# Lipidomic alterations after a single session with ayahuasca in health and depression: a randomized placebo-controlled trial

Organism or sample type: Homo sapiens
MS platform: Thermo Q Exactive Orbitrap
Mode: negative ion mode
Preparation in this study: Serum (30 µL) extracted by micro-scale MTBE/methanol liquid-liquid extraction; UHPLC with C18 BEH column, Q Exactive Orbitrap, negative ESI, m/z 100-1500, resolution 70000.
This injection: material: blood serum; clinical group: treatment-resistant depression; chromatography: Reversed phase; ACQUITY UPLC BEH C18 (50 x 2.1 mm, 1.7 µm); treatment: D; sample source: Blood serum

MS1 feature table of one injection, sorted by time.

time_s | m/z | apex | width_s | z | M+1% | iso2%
758 | 481.221 | 1.5e5 | 10 | - | - | -
758 | 273.171 | 1.4e5 | 18 | - | - | -
759 | 425.276 | 2.5e5 | 4 | - | - | -
760 | 438.198 | 2.1e5 | 26 | - | - | -
760 | 172.106 | 1.7e5 | 8 | - | - | -
760 | 129.031 | 1.5e5 | 4 | - | - | -
760 | 523.020 | 1.5e5 | 10 | - | - | -
760 | 341.223 | 1.4e5 | 7 | - | - | -
761 | 467.313 | 2.4e5 | 7 | - | - | -
761 | 536.271 | 1.7e5 | 11 | - | - | -
761 | 215.010 | 1.7e5 | 22 | - | - | -
761 | 501.270 | 2.1e5 | 4 | - | - | -
761 | 343.037 | 2.1e5 | 33 | - | - | -
761 | 287.045 | 1.8e5 | 12 | - | - | -
761 | 397.224 | 1.7e5 | 6 | - | - | -
761 | 337.106 | 1.4e5 | 17 | - | - | -
762 | 495.442 | 2.3e5 | 23 | - | - | -
762 | 297.171 | 1.8e5 | 4 | - | - | -
762 | 197.118 | 1.6e5 | 9 | - | - | -
762 | 313.275 | 1.6e5 | 9 | - | - | -
763 | 293.116 | 1.7e5 | 12 | - | - | -
763 | 357.156 | 2.4e5 | 12 | - | - | -
763 | 127.040 | 2.0e5 | 39 | - | - | -
763 | 501.307 | 1.7e5 | 5 | - | - | -
764 | 687.572 | 2.2e5 | 20 | - | - | -
764 | 323.221 | 2.0e5 | 9 | - | - | -
764 | 201.150 | 2.0e5 | 11 | - | - | -
764 | 206.155 | 1.8e5 | 9 | - | - | -
765 | 380.157 | 2.0e5 | 39 | - | - | -
765 | 284.990 | 1.9e5 | 8 | - | - | -
765 | 248.582 | 1.9e5 | 5 | - | - | -
765 | 334.970 | 1.8e5 | 9 | - | - | -
765 | 144.111 | 1.5e5 | 6 | - | - | -
765 | 447.036 | 1.4e5 | 8 | - | - | -
766 | 509.353 | 1.9e5 | 10 | - | - | -
766 | 193.962 | 1.7e5 | 9 | - | - | -
766 | 436.182 | 2.4e5 | 31 | - | - | -
766 | 338.240 | 2.0e5 | 7 | - | - | -
767 | 209.969 | 3.5e5 | 102 | - | - | -
767 | 211.098 | 2.6e5 | 27 | - | - | -
767 | 351.158 | 2.5e5 | 9 | - | - | -
767 | 283.228 | 2.3e5 | 5 | - | - | -
767 | 383.317 | 2.2e5 | 13 | - | - | -
767 | 424.180 | 2.1e5 | 35 | - | - | -
767 | 315.254 | 2.1e5 | 9 | - | - | -
767 | 670.574 | 2.1e5 | 20 | - | - | -
767 | 496.240 | 2.0e5 | 7 | - | - | -
767 | 508.240 | 1.9e5 | 15 | - | - | -
767 | 395.166 | 1.6e5 | 26 | - | - | -
767 | 413.195 | 1.5e5 | 6 | - | - | -
767 | 359.939 | 1.4e5 | 4 | - | - | -
767 | 314.169 | 1.3e5 | 8 | - | - | -
768 | 126.905 | 2.7e5 | 56 | - | - | -
768 | 395.184 | 2.5e5 | 50 | - | - | -
768 | 341.223 | 1.8e5 | 9 | - | - | -
768 | 509.252 | 1.7e5 | 28 | - | - | -
768 | 450.198 | 3.2e5 | 36 | - | - | -
768 | 437.195 | 2.4e5 | 43 | - | - | -
768 | 397.200 | 2.3e5 | 17 | - | - | -
768 | 311.150 | 2.2e5 | 6 | - | - | -
768 | 341.306 | 2.0e5 | 5 | - | - | -
768 | 452.214 | 2.0e5 | 22 | - | - | -
768 | 467.374 | 1.9e5 | 7 | - | - | -
768 | 403.270 | 1.8e5 | 7 | - | - | -
768 | 225.995 | 1.7e5 | 5 | - | - | -
768 | 480.245 | 1.7e5 | 5 | - | - | -
768 | 537.488 | 1.6e5 | 7 | - | - | -
768 | 341.206 | 1.6e5 | 4 | - | - | -
769 | 457.281 | 1.8e5 | 11 | - | - | -
769 | 492.245 | 1.8e5 | 6 | - | - | -
769 | 357.132 | 1.7e5 | 5 | - | - | -
769 | 243.196 | 1.6e5 | 7 | - | - | -
769 | 427.174 | 1.6e5 | 7 | - | - | -
769 | 455.205 | 1.6e5 | 11 | - | - | -
769 | 378.140 | 1.4e5 | 6 | - | - | -
769 | 368.156 | 1.2e5 | 7 | - | - | -
770 | 131.071 | 2.3e5 | 53 | - | - | -
770 | 355.135 | 1.8e5 | 12 | - | - | -
770 | 363.122 | 1.7e5 | 13 | - | - | -
770 | 434.203 | 1.7e5 | 15 | - | - | -
770 | 409.199 | 1.6e5 | 6 | - | - | -
771 | 353.137 | 4.6e5 | 79 | - | - | -
771 | 349.142 | 3.0e5 | 65 | - | - | -
771 | 335.127 | 2.9e5 | 75 | - | - | -
771 | 339.158 | 2.4e5 | 30 | - | - | -
771 | 478.229 | 2.1e5 | 38 | - | - | -
771 | 395.148 | 1.9e5 | 30 | - | - | -
771 | 275.114 | 1.4e5 | 4 | - | - | -
771 | 353.173 | 2.4e5 | 90 | - | - | -
771 | 425.195 | 1.9e5 | 13 | - | - | -
771 | 137.061 | 1.4e5 | 6 | - | - | -
772 | 497.167 | 4.8e5 | 45 | - | - | -
772 | 287.114 | 4.0e5 | 119 | - | - | -
772 | 439.210 | 2.2e5 | 11 | - | - | -
773 | 409.163 | 3.8e5 | 93 | - | - | -
773 | 341.137 | 3.6e5 | 25 | - | - | -
773 | 295.132 | 1.9e5 | 11 | - | - | -
773 | 165.067 | 1.9e5 | 6 | - | - | -
773 | 381.205 | 1.6e5 | 9 | - | - | -
773 | 168.030 | 1.5e5 | 6 | - | - | -
774 | 309.111 | 3.3e5 | 44 | - | - | -
774 | 260.946 | 3.0e5 | 21 | - | - | -
774 | 467.206 | 2.5e5 | 39 | - | - | -
774 | 325.142 | 2.4e5 | 41 | - | - | -
774 | 334.970 | 2.1e5 | 11 | - | - | -
774 | 253.085 | 2.0e5 | 23 | - | - | -
774 | 261.134 | 2.0e5 | 22 | - | - | -
774 | 337.106 | 1.5e5 | 4 | - | - | -
774 | 217.013 | 2.5e5 | 8 | - | - | -
774 | 361.989 | 1.9e5 | 14 | - | - | -
774 | 315.254 | 1.5e5 | 8 | - | - | -
774 | 371.281 | 1.2e5 | 4 | - | - | -
775 | 365.137 | 5.3e5 | 96 | - | - | -
775 | 410.162 | 3.6e5 | 29 | - | - | -
775 | 351.158 | 1.9e5 | 17 | - | - | -
775 | 383.317 | 1.9e5 | 5 | - | - | -
775 | 293.116 | 1.7e5 | 12 | - | - | -
775 | 561.327 | 1.7e5 | 6 | - | - | -
775 | 245.176 | 1.4e5 | 6 | - | - | -
776 | 293.080 | 2.8e5 | 59 | - | - | -
776 | 323.090 | 2.2e5 | 23 | - | - | -
776 | 211.098 | 2.1e5 | 9 | - | - | -
776 | 283.119 | 1.7e5 | 7 | - | - | -
776 | 377.173 | 1.6e5 | 9 | - | - | -
776 | 451.211 | 3.3e5 | 108 | - | - | -
776 | 230.915 | 2.5e5 | 13 | - | - | -
777 | 396.146 | 3.5e5 | 59 | - | - | -
777 | 367.153 | 3.0e5 | 80 | - | - | -
777 | 101.061 | 2.3e5 | 45 | - | - | -
777 | 397.332 | 1.4e5 | 5 | - | - | -
778 | 108.996 | 3.1e5 | 73 | - | - | -
778 | 206.975 | 2.7e5 | 21 | - | - | -
778 | 255.088 | 2.4e5 | 48 | - | - | -
778 | 323.127 | 2.2e5 | 47 | - | - | -
778 | 155.911 | 2.1e5 | 9 | - | - | -
778 | 287.994 | 1.8e5 | 12 | - | - | -
778 | 335.236 | 1.7e5 | 16 | - | - | -
778 | 422.205 | 1.7e5 | 12 | - | - | -
779 | 423.179 | 3.3e5 | 31 | - | - | -
779 | 397.162 | 2.6e5 | 49 | - | - | -
779 | 279.100 | 2.6e5 | 63 | - | - | -
779 | 391.153 | 1.7e5 | 12 | - | - | -
779 | 122.033 | 1.6e5 | 13 | - | - | -
779 | 371.244 | 1.4e5 | 8 | - | - | -
779 | 353.306 | 1.4e5 | 4 | - | - | -
779 | 357.132 | 1.3e5 | 7 | - | - | -
779 | 248.080 | 5.3e5 | 78 | - | - | -
779 | 369.128 | 3.0e5 | 44 | - | - | -
779 | 383.143 | 3.0e5 | 99 | - | - | -
779 | 182.950 | 2.0e5 | 27 | - | - | -
779 | 200.905 | 1.9e5 | 10 | - | - | -
779 | 220.981 | 1.6e5 | 4 | - | - | -
779 | 363.122 | 1.6e5 | 10 | - | - | -
779 | 418.216 | 1.4e5 | 4 | - | - | -
780 | 412.980 | 2.0e5 | 14 | - | - | -
780 | 157.908 | 1.6e5 | 6 | - | - | -
780 | 355.112 | 1.4e5 | 6 | - | - | -
780 | 330.165 | 1.3e5 | 8 | - | - | -
781 | 351.122 | 3.1e5 | 69 | - | - | -
781 | 381.168 | 3.0e5 | 51 | - | - | -
781 | 144.870 | 2.3e5 | 15 | - | - | -
781 | 411.215 | 1.3e5 | 5 | - | - | -
782 | 307.096 | 3.8e5 | 85 | - | - | -
782 | 241.071 | 2.5e5 | 64 | - | - | -
782 | 313.130 | 2.1e5 | 6 | - | - | -
782 | 381.205 | 2.0e5 | 4 | - | - | -
782 | 325.201 | 2.0e5 | 13 | - | - | -
782 | 453.226 | 1.7e5 | 13 | - | - | -
782 | 337.106 | 1.7e5 | 8 | - | - | -
782 | 295.095 | 2.7e5 | 98 | - | - | -
782 | 355.153 | 2.3e5 | 46 | - | - | -
782 | 179.956 | 2.1e5 | 18 | - | - | -
782 | 253.108 | 1.7e5 | 9 | - | - | -
782 | 495.237 | 1.5e5 | 11 | - | - | -
782 | 168.030 | 1.4e5 | 4 | - | - | -
783 | 259.082 | 2.8e5 | 30 | - | - | -
783 | 429.249 | 1.9e5 | 14 | - | - | -
783 | 525.248 | 1.5e5 | 4 | - | - | -
783 | 407.148 | 1.3e5 | 9 | - | - | -
784 | 171.889 | 4.9e5 | 17 | - | - | -
784 | 173.004 | 4.3e5 | 24 | - | - | -
784 | 146.867 | 2.1e5 | 9 | - | - | -
784 | 126.092 | 1.7e5 | 8 | - | - | -
784 | 327.218 | 1.6e5 | 4 | - | - | -
784 | 165.067 | 1.4e5 | 9 | - | - | -
784 | 514.305 | 5.3e5 | 18 | - | - | -
784 | 173.886 | 3.0e5 | 17 | - | - | -
784 | 517.301 | 1.8e5 | 17 | - | - | -
784 | 561.288 | 1.6e5 | 13 | - | - | -
784 | 341.160 | 1.6e5 | 7 | - | - | -
785 | 485.306 | 4.1e5 | 33 | - | - | -
785 | 222.952 | 4.1e5 | 43 | - | - | -
785 | 175.001 | 2.4e5 | 9 | - | - | -
785 | 381.132 | 1.8e5 | 37 | - | - | -
785 | 203.009 | 1.8e5 | 4 | - | - | -
785 | 509.356 | 1.8e5 | 6 | - | - | -
785 | 377.219 | 1.3e5 | 5 | - | - | -
786 | 592.281 | 2.9e5 | 12 | - | - | -
786 | 489.248 | 2.9e5 | 25 | - | - | -
786 | 519.149 | 2.2e5 | 59 | - | - | -
786 | 387.166 | 1.9e5 | 4 | - | - | -
786 | 385.187 | 1.7e5 | 6 | - | - | -
786 | 329.197 | 1.7e5 | 6 | - | - | -
786 | 245.067 | 1.4e5 | 8 | - | - | -
787 | 116.929 | 4.6e5 | 24 | - | - | -
787 | 204.994 | 4.1e5 | 22 | - | - | -
787 | 593.277 | 2.7e5 | 16 | - | - | -
787 | 291.145 | 2.5e5 | 13 | - | - | -
787 | 243.087 | 2.4e5 | 114 | - | - | -
787 | 203.093 | 2.2e5 | 48 | - | - | -
787 | 357.228 | 1.5e5 | 5 | - | - | -
787 | 380.033 | 4.8e5 | 17 | - | - | -
787 | 354.014 | 3.0e5 | 20 | - | - | -
787 | 130.992 | 2.3e5 | 17 | - | - | -
787 | 619.300 | 2.3e5 | 9 | - | - | -
787 | 385.260 | 1.8e5 | 4 | - | - | -
787 | 419.265 | 1.5e5 | 6 | - | - | -
787 | 492.246 | 1.4e5 | 4 | - | - | -
788 | 367.262 | 2.2e5 | 11 | - | - | -
788 | 479.323 | 2.2e5 | 9 | - | - | -
788 | 687.572 | 1.9e5 | 11 | - | - | -
788 | 206.995 | 1.8e5 | 9 | - | - | -
788 | 408.189 | 1.6e5 | 6 | - | - | -
788 | 245.139 | 1.6e5 | 8 | - | - | -
789 | 591.280 | 4.6e5 | 17 | - | - | -
789 | 100.934 | 2.4e5 | 49 | - | - | -
789 | 327.106 | 1.8e5 | 5 | - | - | -
789 | 137.061 | 1.6e5 | 4 | - | - | -
789 | 264.161 | 1.6e5 | 6 | - | - | -
789 | 125.043 | 3.4e5 | 21 | - | - | -
789 | 277.936 | 2.7e5 | 27 | - | - | -
789 | 271.155 | 2.2e5 | 17 | - | - | -
789 | 399.202 | 2.0e5 | 11 | - | - | -
789 | 159.976 | 1.9e5 | 24 | - | - | -
789 | 661.548 | 1.8e5 | 9 | - | - | -
789 | 141.053 | 1.7e5 | 11 | - | - | -
789 | 214.109 | 1.6e5 | 6 | - | - | -
789 | 165.056 | 1.5e5 | 13 | - | - | -
790 | 618.298 | 3.9e5 | 19 | - | - | -
790 | 323.021 | 2.9e5 | 29 | - | - | -
790 | 287.187 | 2.4e5 | 12 | - | - | -
790 | 145.087 | 2.1e5 | 19 | - | - | -
790 | 198.113 | 2.0e5 | 4 | - | - | -
790 | 364.979 | 1.9e5 | 12 | - | - | -
790 | 299.114 | 1.9e5 | 17 | - | - | -
790 | 201.021 | 1.4e5 | 5 | - | - | -
791 | 615.324 | 4.1e5 | 14 | 1 | 50 | -
791 | 359.939 | 3.9e5 | 13 | - | - | -
791 | 390.001 | 3.5e5 | 14 | - | - | -
791 | 197.930 | 3.5e5 | 33 | - | - | -
791 | 547.311 | 2.3e5 | 9 | - | - | -
791 | 496.926 | 2.3e5 | 7 | - | - | -
791 | 253.107 | 2.2e5 | 6 | - | - | -
791 | 117.056 | 2.2e5 | 34 | - | - | -
791 | 519.241 | 2.0e5 | 8 | - | - | -
791 | 457.245 | 1.9e5 | 7 | - | - | -
792 | 743.543 | 3.1e5 | 11 | - | - | -
792 | 334.917 | 2.8e5 | 20 | - | - | -
792 | 313.129 | 2.6e5 | 11 | - | - | -
792 | 416.920 | 2.6e5 | 18 | - | - | -
792 | 375.239 | 2.3e5 | 12 | - | - | -
792 | 282.976 | 2.1e5 | 7 | - | - | -
792 | 289.166 | 2.1e5 | 10 | - | - | -
792 | 543.284 | 2.0e5 | 15 | - | - | -
792 | 261.098 | 1.7e5 | 15 | - | - | -
792 | 397.199 | 1.4e5 | 6 | - | - | -
792 | 198.976 | 4.6e5 | 16 | - | - | -
792 | 515.300 | 4.2e5 | 20 | - | - | -
792 | 187.061 | 3.2e5 | 22 | - | - | -
792 | 441.942 | 2.8e5 | 21 | - | - | -
792 | 388.030 | 2.8e5 | 13 | - | - | -
792 | 247.119 | 2.4e5 | 11 | - | - | -
792 | 256.934 | 2.0e5 | 5 | - | - | -
792 | 473.239 | 1.9e5 | 8 | - | - | -
792 | 526.988 | 1.7e5 | 9 | - | - | -
793 | 440.965 | 4.6e5 | 17 | - | - | -
793 | 468.308 | 3.8e5 | 21 | - | - | -
793 | 340.934 | 2.8e5 | 7 | - | - | -
793 | 250.982 | 2.8e5 | 19 | - | - | -
793 | 365.956 | 2.6e5 | 14 | - | - | -
793 | 257.052 | 2.5e5 | 24 | - | - | -
793 | 473.277 | 2.1e5 | 4 | - | - | -
793 | 229.072 | 1.9e5 | 8 | - | - | -
793 | 255.049 | 1.9e5 | 10 | - | - | -
793 | 207.066 | 1.8e5 | 13 | - | - | -
794 | 332.920 | 3.9e5 | 19 | - | - | -
794 | 444.985 | 3.7e5 | 16 | - | - | -
794 | 141.021 | 3.5e5 | 14 | - | - | -
794 | 225.038 | 2.5e5 | 9 | - | - | -
794 | 338.937 | 2.5e5 | 16 | - | - | -
794 | 216.988 | 2.2e5 | 8 | - | - | -
794 | 260.982 | 1.9e5 | 4 | - | - | -
794 | 269.176 | 1.9e5 | 10 | - | - | -
794 | 669.296 | 1.9e5 | 6 | - | - | -
794 | 578.929 | 1.8e5 | 6 | - | - | -
794 | 239.054 | 4.5e5 | 13 | - | - | -
794 | 602.974 | 3.7e5 | 11 | - | - | -
794 | 483.002 | 3.1e5 | 17 | - | - | -
794 | 307.998 | 2.8e5 | 7 | - | - | -
794 | 250.917 | 1.9e5 | 21 | - | - | -
794 | 498.924 | 1.6e5 | 4 | - | - | -
795 | 539.345 | 3.6e5 | 19 | - | - | -
795 | 225.995 | 3.1e5 | 17 | - | - | -
795 | 203.009 | 2.8e5 | 11 | - | - | -
795 | 140.972 | 2.6e5 | 27 | - | - | -
795 | 197.082 | 2.4e5 | 19 | - | - | -
795 | 220.981 | 2.4e5 | 19 | - | - | -
795 | 357.156 | 2.2e5 | 8 | - | - | -
795 | 445.207 | 1.9e5 | 4 | - | - | -
796 | 750.544 | 4.3e5 | 9 | 1 | 49 | -
796 | 287.045 | 4.2e5 | 12 | - | - | -
796 | 301.078 | 3.7e5 | 29 | - | - | -
796 | 547.990 | 3.1e5 | 21 | - | - | -
796 | 431.030 | 3.1e5 | 12 | - | - | -
796 | 546.019 | 3.0e5 | 18 | - | - | -
796 | 169.051 | 3.0e5 | 35 | - | - | -
796 | 194.989 | 2.9e5 | 14 | - | - | -
796 | 937.896 | 1.8e5 | 11 | - | - | -
796 | 376.196 | 1.6e5 | 9 | - | - | -
797 | 286.003 | 3.1e5 | 18 | - | - | -
797 | 551.032 | 3.0e5 | 11 | - | - | -
797 | 141.061 | 2.3e5 | 24 | - | - | -
797 | 227.035 | 1.5e5 | 5 | - | - | -
797 | 303.040 | 2.5e5 | 7 | - | - | -
797 | 709.021 | 2.4e5 | 11 | - | - | -
797 | 443.046 | 2.1e5 | 14 | - | - | -
797 | 150.056 | 2.0e5 | 9 | - | - | -
797 | 276.943 | 1.9e5 | 7 | - | - | -
798 | 541.323 | 3.9e5 | 24 | - | - | -
798 | 414.923 | 3.9e5 | 16 | - | - | -
798 | 389.076 | 3.6e5 | 25 | - | - | -
798 | 205.962 | 3.0e5 | 11 | - | - | -
798 | 169.017 | 2.8e5 | 19 | - | - | -
798 | 358.946 | 2.8e5 | 12 | - | - | -
798 | 522.969 | 2.6e5 | 6 | - | - | -
798 | 415.197 | 2.5e5 | 11 | - | - | -
798 | 401.999 | 2.3e5 | 12 | - | - | -
798 | 125.061 | 2.1e5 | 49 | - | - | -
798 | 187.134 | 2.1e5 | 6 | - | - | -
798 | 213.113 | 1.9e5 | 14 | - | - | -
798 | 455.013 | 1.9e5 | 6 | - | - | -
798 | 257.176 | 1.5e5 | 5 | - | - | -
799 | 452.294 | 3.4e5 | 20 | - | - | -
799 | 210.932 | 1.8e5 | 3 | - | - | -
799 | 258.984 | 3.6e5 | 24 | - | - | -
799 | 208.935 | 3.3e5 | 16 | - | - | -
799 | 613.002 | 2.8e5 | 13 | - | - | -
799 | 135.045 | 2.8e5 | 7 | - | - | -
799 | 623.976 | 2.5e5 | 12 | - | - | -
799 | 203.093 | 2.3e5 | 4 | - | - | -
799 | 347.171 | 2.3e5 | 6 | - | - | -
799 | 241.181 | 1.7e5 | 4 | - | - | -
800 | 178.978 | 4.6e5 | 47 | - | - | -
800 | 574.966 | 4.0e5 | 9 | - | - | -
800 | 213.077 | 3.6e5 | 37 | - | - | -
800 | 376.954 | 3.1e5 | 14 | - | - | -
800 | 424.952 | 2.5e5 | 15 | - | - | -
800 | 425.053 | 2.1e5 | 27 | - | - | -
800 | 192.995 | 2.0e5 | 4 | - | - | -
800 | 412.896 | 2.0e5 | 9 | - | - | -
801 | 373.010 | 4.6e5 | 15 | - | - | -
801 | 254.961 | 4.3e5 | 17 | - | - | -
801 | 274.972 | 4.0e5 | 11 | - | - | -
801 | 516.935 | 3.2e5 | 12 | - | - | -
801 | 199.061 | 2.7e5 | 15 | - | - | -
801 | 819.594 | 2.6e5 | 25 | - | - | -
801 | 449.098 | 2.5e5 | 14 | - | - | -
801 | 319.034 | 2.4e5 | 11 | - | - | -
801 | 367.997 | 2.3e5 | 9 | - | - | -
801 | 183.033 | 2.1e5 | 9 | - | - | -
801 | 531.000 | 5.2e5 | 12 | - | - | -
801 | 209.004 | 4.2e5 | 12 | - | - | -
801 | 318.995 | 3.5e5 | 17 | - | - | -
801 | 129.976 | 3.3e5 | 13 | - | - | -
801 | 285.994 | 3.0e5 | 12 | - | - | -
801 | 418.969 | 2.7e5 | 20 | - | - | -
801 | 328.885 | 2.5e5 | 11 | - | - | -
801 | 343.176 | 2.3e5 | 21 | - | - | -
801 | 149.009 | 2.3e5 | 7 | - | - | -
801 | 396.931 | 2.1e5 | 9 | - | - | -
801 | 260.946 | 2.0e5 | 5 | - | - | -
801 | 389.291 | 1.8e5 | 17 | - | - | -
801 | 352.978 | 1.7e5 | 4 | - | - | -
802 | 560.989 | 2.6e5 | 12 | - | - | -
802 | 523.331 | 2.4e5 | 13 | - | - | -
802 | 433.019 | 2.3e5 | 11 | - | - | -
802 | 386.983 | 2.2e5 | 5 | - | - | -
802 | 196.952 | 2.1e5 | 10 | - | - | -
802 | 459.260 | 2.1e5 | 4 | - | - | -
802 | 270.975 | 2.0e5 | 4 | - | - | -
803 | 178.943 | 3.6e5 | 14 | - | - | -
803 | 779.590 | 3.5e5 | 7 | - | - | -
803 | 383.014 | 3.0e5 | 22 | - | - | -
803 | 519.031 | 2.7e5 | 24 | - | - | -
804 | 394.982 | 5.3e5 | 9 | - | - | -
804 | 596.957 | 4.3e5 | 22 | - | - | -
804 | 141.023 | 3.9e5 | 6 | - | - | -
804 | 189.007 | 3.8e5 | 12 | - | - | -
804 | 385.002 | 3.2e5 | 21 | - | - | -
804 | 351.016 | 3.2e5 | 10 | - | - | -
